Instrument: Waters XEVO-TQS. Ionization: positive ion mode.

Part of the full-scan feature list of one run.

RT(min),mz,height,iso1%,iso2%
0.14,569.939,1.3e7,-,-
0.18,488.325,1.2e7,-,-
0.23,139.561,1.3e7,-,-
0.23,687.203,1.3e7,-,-
0.26,760.619,1.5e7,-,-
0.26,371.052,1.3e7,-,-
0.26,570.835,1.2e7,-,-
0.30,325.985,1.4e7,-,-
0.30,402.548,1.2e7,-,-
0.39,326.177,1.6e7,-,-
0.39,239.754,1.5e7,-,-
0.39,570.707,1.5e7,-,-
0.39,535.501,1.3e7,-,-
0.39,326.561,1.2e7,-,-
0.41,305.692,1.4e7,-,-
0.42,761.131,1.3e7,-,-
0.42,393.137,1.3e7,-,-
0.46,415.286,1.2e7,-,-
0.48,760.747,1.4e7,-,-
0.55,834.418,1.3e7,-,-
0.58,488.005,1.5e7,-,-
0.62,609.369,1.4e7,-,-
0.62,488.069,1.2e7,-,-
0.64,415.158,2.5e7,-,-
0.64,415.286,2.4e7,-,-
0.64,415.030,2.2e7,-,-
0.64,415.094,2.2e7,-,-
0.64,415.222,2.1e7,-,-
0.64,414.902,2.0e7,-,-
0.64,414.966,1.9e7,-,-
0.64,414.838,1.9e7,-,-
0.64,370.924,1.7e7,-,-
0.65,541.902,1.4e7,-,-
0.65,503.047,1.3e7,-,-
0.69,834.674,1.2e7,-,-
0.71,139.625,1.5e7,-,-
0.72,145.259,1.2e7,-,-
0.74,144.747,2.2e7,-,-
0.74,144.875,2.0e7,-,-
0.74,144.619,2.0e7,-,-
0.74,144.811,1.9e7,-,-
0.74,370.988,1.9e7,-,-
0.74,371.052,1.8e7,-,-
0.74,371.308,1.6e7,-,-
0.74,370.860,1.6e7,-,-
0.74,536.333,1.5e7,-,-
0.74,536.909,1.4e7,-,-
0.74,834.482,1.3e7,-,-
0.76,536.589,1.6e7,-,-
0.76,687.075,1.5e7,-,-
0.76,761.067,1.5e7,-,-
0.76,761.131,1.5e7,-,-
0.76,760.747,1.5e7,-,-
0.76,503.240,1.4e7,-,-
0.78,761.003,1.7e7,-,-
0.81,180.599,2.4e7,-,-
0.81,250.637,2.1e7,-,-
0.81,161.713,1.5e7,-,-
0.81,161.969,1.5e7,-,-
0.81,162.225,1.4e7,-,-
0.81,181.367,1.3e7,-,-
0.83,181.303,2.1e7,-,-
0.83,179.382,2.1e7,-,-
0.83,252.941,1.9e7,-,-
0.83,180.535,1.7e7,-,-
0.83,178.486,1.6e7,-,-
0.83,161.841,1.5e7,-,-
0.83,268.626,1.4e7,-,-
0.83,162.097,1.4e7,-,-
0.83,269.202,1.3e7,-,-
0.83,161.584,1.0e7,-,-
0.85,251.021,2.4e7,-,-
0.85,251.085,2.1e7,-,-
0.85,250.829,2.0e7,-,-
0.85,252.685,1.9e7,-,-
0.85,252.813,1.9e7,-,-
0.85,250.701,1.8e7,-,-
0.85,268.754,1.8e7,-,-
0.85,251.149,1.8e7,-,-
0.85,269.074,1.7e7,-,-
0.85,250.573,1.7e7,-,-
0.85,252.557,1.7e7,-,-
0.85,271.699,1.7e7,-,-
0.85,271.827,1.7e7,-,-
0.85,268.882,1.7e7,-,-
0.85,268.946,1.6e7,-,-
0.85,268.818,1.6e7,-,-
0.85,269.138,1.6e7,-,-
0.85,269.330,1.6e7,-,-
0.85,252.493,1.5e7,-,-
0.85,271.955,1.5e7,-,-
0.85,253.197,1.5e7,-,-
0.85,271.891,1.5e7,-,-
0.85,250.509,1.5e7,-,-
0.85,251.213,1.4e7,-,-
0.85,271.571,1.3e7,-,-
0.85,801.327,1.2e7,-,-
0.85,268.562,1.2e7,-,-
0.85,252.429,1.2e7,-,-
0.86,356.393,2.5e7,-,-
0.86,358.313,2.2e7,-,-
0.86,250.765,2.2e7,-,-
0.86,359.210,2.1e7,-,-
0.86,252.877,2.0e7,-,-
0.86,357.161,2.0e7,-,-
0.86,250.957,2.0e7,-,-
0.86,356.329,1.9e7,-,-
0.86,447.421,1.9e7,-,-
0.86,253.069,1.9e7,-,-
0.86,252.749,1.9e7,-,-
0.86,253.133,1.8e7,-,-
0.86,253.005,1.8e7,-,-
0.86,269.010,1.6e7,-,-
0.86,270.354,1.6e7,-,-
0.86,268.690,1.6e7,-,-
0.86,800.559,1.5e7,-,-
0.86,272.083,1.5e7,-,-
0.86,161.777,1.5e7,-,-
0.86,272.019,1.4e7,-,-
0.86,271.763,1.4e7,-,-
0.86,268.498,1.4e7,-,-
0.86,271.507,1.3e7,-,-
0.86,250.445,1.3e7,-,-
0.86,270.418,1.2e7,-,-
0.86,445.693,1.1e7,-,-
0.86,269.266,1.1e7,-,-
0.86,162.289,1.0e7,-,-
0.86,445.501,9.9e6,-,-
0.86,271.443,9.9e6,-,-
0.86,341.669,9.5e6,-,-
0.88,356.457,2.5e7,-,-
0.88,250.893,2.1e7,-,-
0.88,447.677,1.9e7,-,-
0.88,798.511,1.9e7,-,-
0.88,447.357,1.8e7,-,-
0.88,447.613,1.8e7,-,-
0.88,447.485,1.7e7,-,-
0.88,252.621,1.7e7,-,-
0.88,268.370,1.6e7,-,-
0.88,449.725,1.4e7,-,-
0.88,447.229,1.4e7,-,-
0.88,445.629,1.3e7,-,-
0.88,449.853,1.3e7,-,-
0.88,449.661,1.3e7,-,-
0.88,449.533,1.3e7,-,-
0.88,449.469,1.2e7,-,-
0.88,356.265,1.2e7,-,-
0.88,448.061,1.1e7,-,-
0.88,445.821,1.1e7,-,-
0.88,341.733,9.8e6,-,-
0.88,341.989,9.2e6,-,-
0.90,799.023,2.3e7,-,-
0.90,447.741,2.2e7,-,-
0.90,798.831,2.2e7,-,-
0.90,799.599,2.2e7,-,-
0.90,799.087,2.0e7,-,-
0.90,799.663,2.0e7,-,-
0.90,799.343,2.0e7,-,-
0.90,447.805,1.9e7,-,-
0.90,447.549,1.9e7,-,-
0.90,447.293,1.8e7,-,-
0.90,358.249,1.7e7,-,-
0.90,447.933,1.6e7,-,-
0.90,449.597,1.5e7,-,-
0.90,272.147,1.4e7,-,-
0.90,449.917,1.3e7,-,-
0.90,449.789,1.3e7,-,-
0.90,449.341,1.3e7,-,-
0.90,445.757,1.2e7,-,-
0.90,449.405,1.2e7,-,-
0.90,536.653,1.1e7,-,-
0.90,449.981,1.1e7,-,-
0.90,449.277,1.1e7,-,-
0.90,538.766,1.0e7,-,-
0.90,801.775,9.6e6,-,-
0.90,341.861,9.2e6,-,-
0.92,798.959,2.3e7,-,-
0.92,798.767,2.2e7,-,-
0.92,799.215,2.1e7,-,-
0.92,799.151,1.9e7,-,-
0.92,799.855,1.9e7,-,-
0.92,447.869,1.9e7,-,-
0.92,799.983,1.8e7,-,-
0.92,800.047,1.8e7,-,-
0.92,799.791,1.7e7,-,-
0.92,800.367,1.7e7,-,-
0.92,800.175,1.7e7,-,-
0.92,800.495,1.6e7,-,-
0.92,800.431,1.6e7,-,-
0.92,800.687,1.6e7,-,-
0.92,801.007,1.6e7,-,-
0.92,798.447,1.5e7,-,-
0.92,359.274,1.5e7,-,-
0.92,801.263,1.4e7,-,-
0.92,447.997,1.4e7,-,-
0.92,801.199,1.3e7,-,-
0.92,801.455,1.3e7,-,-
0.92,445.565,1.2e7,-,-
0.92,801.711,1.1e7,-,-
0.92,445.372,9.5e6,-,-
